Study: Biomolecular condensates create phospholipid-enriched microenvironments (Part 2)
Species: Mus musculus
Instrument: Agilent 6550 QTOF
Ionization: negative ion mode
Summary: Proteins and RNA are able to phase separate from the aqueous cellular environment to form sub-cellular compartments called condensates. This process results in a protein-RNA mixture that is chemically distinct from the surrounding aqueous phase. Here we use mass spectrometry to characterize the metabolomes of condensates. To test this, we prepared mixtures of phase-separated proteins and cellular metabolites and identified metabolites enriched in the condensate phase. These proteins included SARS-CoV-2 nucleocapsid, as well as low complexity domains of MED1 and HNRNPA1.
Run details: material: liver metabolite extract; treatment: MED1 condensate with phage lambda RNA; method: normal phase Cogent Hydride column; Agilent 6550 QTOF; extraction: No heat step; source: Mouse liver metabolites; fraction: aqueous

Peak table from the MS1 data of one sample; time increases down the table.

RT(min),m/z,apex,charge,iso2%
0.78,505.012,2.3e4,-,-
0.78,225.002,2.2e4,-,-
0.78,517.014,2.2e4,-,-
0.78,426.997,2.2e4,-,-
0.78,401.009,2.1e4,-,-
0.78,143.072,2.1e4,-,-
0.78,487.017,2.1e4,-,-
0.78,206.998,2.1e4,-,-
0.78,463.013,1.9e4,-,-
0.78,469.007,1.9e4,-,-
0.78,495.016,1.9e4,-,-
0.78,269.212,1.9e4,-,-
0.78,485.009,1.9e4,-,-
0.78,429.011,1.9e4,-,-
0.78,515.013,1.9e4,-,-
0.78,453.006,1.8e4,-,-
0.78,541.007,1.8e4,-,-
0.78,581.011,1.8e4,-,-
0.78,481.014,1.8e4,-,-
0.78,551.016,1.8e4,-,-
0.78,475.013,1.8e4,-,-
0.78,260.919,1.8e4,-,-
0.78,483.014,1.8e4,-,-
0.78,411.012,1.7e4,-,-
0.78,569.017,1.7e4,-,-
0.78,479.012,1.7e4,-,-
0.78,533.016,1.7e4,-,-
0.78,513.016,1.7e4,-,-
0.78,375.007,1.7e4,-,-
0.78,525.014,1.7e4,-,-
0.78,394.013,1.7e4,-,-
0.78,501.016,1.7e4,-,-
0.78,461.015,1.7e4,-,-
0.78,529.015,1.6e4,-,-
0.78,370.008,1.6e4,-,-
0.78,595.020,1.6e4,-,-
0.78,368.009,1.6e4,-,-
0.78,619.021,1.6e4,-,-
0.78,583.016,1.5e4,-,-
0.78,633.023,1.5e4,-,-
0.78,187.000,1.5e4,-,-
0.78,593.020,1.5e4,-,-
0.78,597.019,1.5e4,-,-
0.78,637.020,1.5e4,-,-
0.78,229.144,1.4e4,-,-
0.80,412.825,4.4e4,-,-
0.80,361.997,4.0e4,-,-
0.80,268.995,2.8e4,-,-
0.80,449.000,2.7e4,-,-
0.80,236.106,2.3e4,-,-
0.80,385.004,2.3e4,-,-
0.80,523.011,2.2e4,-,-
0.80,467.009,2.1e4,-,-
0.80,236.999,2.1e4,-,-
0.80,371.002,2.1e4,-,-
0.80,431.008,2.1e4,-,-
0.80,387.007,1.9e4,-,-
0.80,383.008,1.9e4,-,-
0.80,379.007,1.8e4,-,-
0.80,511.011,1.8e4,-,-
0.80,477.007,1.8e4,-,-
0.80,497.013,1.8e4,-,-
0.80,535.013,1.7e4,-,-
0.80,407.011,1.7e4,-,-
0.80,504.017,1.7e4,-,-
0.80,196.986,1.7e4,-,-
0.80,101.061,1.6e4,-,-
0.80,465.012,1.6e4,-,-
0.80,599.017,1.6e4,-,-
0.80,631.019,1.6e4,-,-
0.80,488.019,1.5e4,-,-
0.80,613.020,1.4e4,-,-
0.85,342.945,4.2e4,-,-
0.86,602.274,3.9e4,-,-
0.86,513.165,3.7e4,-,-
0.86,331.191,3.4e4,-,-
0.86,377.069,2.8e4,-,-
0.88,689.002,4.3e4,-,-
0.88,397.077,4.3e4,-,-
0.88,347.187,2.2e4,-,-
0.88,645.308,2.2e4,-,-
0.90,571.254,2.9e4,-,-
0.90,504.093,1.9e4,-,-
0.93,609.328,3.6e4,-,-
0.95,412.117,2.5e4,-,-
0.96,426.133,2.0e4,-,-
0.96,197.049,2.0e4,-,-
0.96,713.023,1.5e4,-,-
0.98,212.981,3.7e4,-,-
0.98,124.987,3.2e4,-,-
0.98,427.179,3.1e4,-,-
0.98,983.001,2.4e4,-,-
0.98,146.988,2.2e4,-,-
0.98,677.024,1.7e4,-,-
0.98,733.025,1.5e4,-,-
0.98,727.025,1.5e4,-,-
0.98,753.028,1.3e4,-,-
0.98,791.029,1.3e4,-,-
0.98,632.024,1.3e4,-,-
0.98,829.031,1.2e4,-,-
0.98,813.028,1.2e4,-,-
0.99,169.018,3.4e4,-,-
0.99,159.920,3.2e4,-,-
0.99,441.003,2.6e4,-,-
0.99,188.038,2.5e4,-,-
0.99,517.004,2.5e4,-,-
0.99,458.997,2.5e4,-,-
0.99,499.012,2.3e4,-,-
0.99,549.012,2.2e4,-,-
0.99,423.008,2.2e4,-,-
0.99,426.994,2.1e4,-,-
0.99,581.015,2.1e4,-,-
0.99,599.014,2.0e4,-,-
0.99,541.006,2.0e4,-,-
0.99,567.005,1.9e4,-,-
0.99,509.004,1.9e4,-,-
0.99,529.013,1.9e4,-,-
0.99,613.018,1.9e4,1,87
0.99,687.020,1.9e4,1,-
0.99,595.018,1.8e4,-,-
0.99,645.020,1.8e4,-,-
0.99,537.014,1.8e4,-,-
0.99,573.012,1.8e4,-,-
0.99,631.018,1.8e4,-,-
0.99,304.997,1.8e4,-,-
0.99,513.016,1.8e4,-,-
0.99,663.021,1.7e4,1,77
0.99,535.007,1.7e4,-,-
0.99,627.020,1.7e4,-,-
0.99,611.018,1.7e4,-,-
0.99,695.023,1.7e4,-,-
0.99,211.028,1.6e4,-,-
0.99,681.020,1.6e4,-,-
0.99,607.020,1.6e4,-,-
0.99,591.013,1.6e4,-,-
0.99,593.019,1.6e4,-,-
0.99,623.015,1.6e4,-,-
0.99,701.023,1.6e4,-,-
0.99,601.018,1.6e4,-,-
0.99,745.025,1.6e4,1,93
0.99,447.009,1.6e4,-,-
0.99,162.940,1.5e4,-,-
0.99,691.021,1.5e4,-,-
0.99,609.019,1.5e4,-,-
0.99,707.025,1.5e4,-,-
0.99,469.010,1.5e4,-,-
0.99,565.018,1.5e4,-,-
0.99,659.023,1.5e4,-,-
0.99,575.019,1.5e4,-,-
0.99,667.023,1.5e4,-,-
0.99,675.024,1.5e4,-,-
0.99,719.023,1.5e4,-,-
0.99,705.021,1.5e4,-,-
0.99,673.020,1.5e4,-,-
0.99,647.020,1.4e4,-,-
0.99,639.021,1.4e4,-,-
0.99,594.021,1.4e4,-,-
0.99,737.024,1.4e4,-,-
0.99,725.022,1.4e4,-,-
0.99,741.026,1.4e4,-,-
0.99,539.015,1.4e4,-,-
0.99,749.024,1.4e4,-,-
0.99,715.025,1.4e4,-,-
0.99,767.026,1.3e4,-,-
0.99,755.025,1.3e4,-,-
0.99,783.028,1.3e4,-,-
0.99,769.026,1.3e4,-,-
0.99,648.024,1.3e4,-,-
0.99,815.031,1.3e4,-,-
0.99,853.036,1.2e4,-,-
0.99,566.015,1.2e4,-,-
0.99,548.020,1.2e4,-,-
0.99,819.028,1.2e4,-,-
0.99,851.031,1.2e4,-,-
0.99,805.029,1.2e4,-,-
0.99,610.022,1.2e4,-,-
0.99,806.032,1.1e4,-,-
0.99,750.028,1.1e4,-,-
1.01,268.992,4.0e4,-,-
1.01,408.996,3.5e4,-,-
1.01,417.005,3.1e4,-,-
1.01,467.005,2.5e4,-,-
1.01,352.996,2.5e4,-,-
1.01,435.000,2.5e4,-,-
1.01,163.914,2.5e4,-,-
1.01,473.009,2.4e4,1,57
1.01,531.014,2.3e4,1,64
1.01,449.011,2.3e4,-,-
1.01,491.003,2.2e4,-,-
1.01,523.008,2.1e4,-,-
1.01,403.000,2.1e4,-,-
1.01,481.013,2.1e4,-,-
1.01,479.011,2.0e4,-,-
1.01,563.017,2.0e4,-,-
1.01,555.013,2.0e4,-,-
1.01,209.010,2.0e4,-,-
1.01,505.012,1.9e4,-,-
1.01,431.010,1.9e4,-,-
1.01,307.003,1.9e4,-,-
1.01,487.012,1.8e4,-,-
